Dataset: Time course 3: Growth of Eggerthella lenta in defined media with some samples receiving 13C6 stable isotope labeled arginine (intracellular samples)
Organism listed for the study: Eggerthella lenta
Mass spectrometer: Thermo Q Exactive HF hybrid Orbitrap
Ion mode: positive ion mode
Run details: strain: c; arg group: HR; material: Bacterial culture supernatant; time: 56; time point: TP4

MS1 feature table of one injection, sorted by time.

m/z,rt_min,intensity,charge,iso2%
148.0429,5.55,1.9e5,-,-
197.1681,5.55,1.1e5,-,-
74.0942,5.55,8.3e4,-,-
152.0475,5.55,7.6e4,-,-
214.1500,5.56,2.2e5,-,-
206.0669,5.56,4.7e4,-,-
159.0266,5.56,4.6e4,-,-
110.5219,5.56,4.5e4,-,-
156.1021,5.56,4.2e4,-,-
126.9676,5.56,4.0e4,-,-
157.1702,5.56,3.9e4,-,-
90.0915,5.59,1.9e5,-,-
220.1704,5.59,5.4e4,-,-
128.0820,5.59,4.1e4,-,-
146.1178,5.60,4.6e5,1,-
142.0040,5.60,1.8e5,-,-
210.1244,5.60,1.4e5,-,-
434.7810,5.60,1.3e5,2,-
215.1042,5.60,1.1e5,-,-
197.1681,5.60,8.2e4,-,-
196.1525,5.60,7.3e4,-,-
214.3118,5.60,3.9e4,-,-
214.9774,5.60,1.0e5,-,-
213.2073,5.60,9.7e4,-,-
76.0781,5.60,4.9e4,-,-
196.1616,5.62,2.2e5,-,-
120.1036,5.62,1.8e5,-,-
182.1655,5.62,7.5e4,-,-
170.1290,5.62,7.3e4,-,-
233.1216,5.62,6.2e4,-,-
213.9757,5.62,5.0e4,-,-
120.0657,5.63,2.2e5,-,-
214.0674,5.63,2.0e5,-,-
60.0577,5.63,1.1e5,-,-
214.0548,5.63,7.6e4,-,-
218.0913,5.63,6.0e4,-,-
196.9434,5.63,3.8e4,-,-
214.1464,5.63,2.8e5,1,-
214.1157,5.63,1.4e5,-,-
150.0585,5.63,1.2e5,-,-
196.1836,5.63,1.1e5,-,-
584.3574,5.63,6.4e4,2,-
106.0500,5.63,5.0e4,-,-
184.1337,5.63,3.7e4,-,-
60.0447,5.64,5.5e5,-,-
61.0399,5.64,2.4e5,-,-
199.1809,5.66,5.6e5,1,-
134.1111,5.67,1.8e5,-,-
141.9520,5.67,7.6e4,-,-
136.1116,5.67,5.9e4,-,-
100.0775,5.67,4.2e4,-,-
109.0225,5.67,4.0e4,-,-
117.1040,5.68,5.0e5,-,-
142.0040,5.68,1.8e5,-,-
112.0870,5.68,8.1e4,-,-
214.1275,5.68,7.5e4,-,-
214.1490,5.68,3.2e5,-,-
141.9654,5.68,1.1e5,-,-
256.1007,5.68,9.5e4,-,-
119.0857,5.68,7.7e4,-,-
231.1292,5.68,7.5e4,-,-
158.0349,5.68,5.7e4,-,-
78.0423,5.68,4.7e4,-,-
227.2197,5.68,4.1e4,-,-
104.1071,5.69,2.0e5,-,-
196.1561,5.69,1.0e5,-,-
158.0239,5.70,9.8e4,-,-
182.9758,5.70,6.2e4,-,-
285.2017,5.70,4.4e4,-,-
184.5398,5.70,3.6e4,-,-
92.0370,5.72,3.4e5,-,-
198.1769,5.72,2.7e5,-,-
196.1796,5.72,2.1e5,-,-
214.0430,5.72,4.7e4,-,-
241.2040,5.75,4.5e5,2,-
200.0745,5.75,6.2e4,-,-
136.0218,5.75,5.9e4,-,-
112.0507,5.75,4.9e4,-,-
437.7964,5.75,4.6e4,-,-
226.0905,5.75,4.3e4,-,-
213.9672,5.75,4.2e4,-,-
194.1589,5.75,4.1e4,-,-
288.1964,5.75,3.7e4,-,-
464.7572,5.75,3.7e4,-,-
198.1961,5.76,9.9e4,-,-
197.1683,5.76,7.7e4,-,-
214.0540,5.76,6.0e4,-,-
214.0347,5.77,2.4e5,-,-
143.9593,5.77,2.1e5,-,-
208.1699,5.77,4.0e4,-,-
214.0270,5.77,3.7e4,-,-
140.9960,5.78,1.5e5,-,-
233.1220,5.78,6.3e4,-,-
294.1736,5.78,4.4e4,-,-
197.1680,5.79,9.0e4,-,-
214.1089,5.80,3.6e5,-,-
74.0602,5.80,2.7e5,-,-
214.0673,5.80,2.2e5,-,-
159.0267,5.80,4.2e4,-,-
214.1228,5.81,1.2e5,-,-
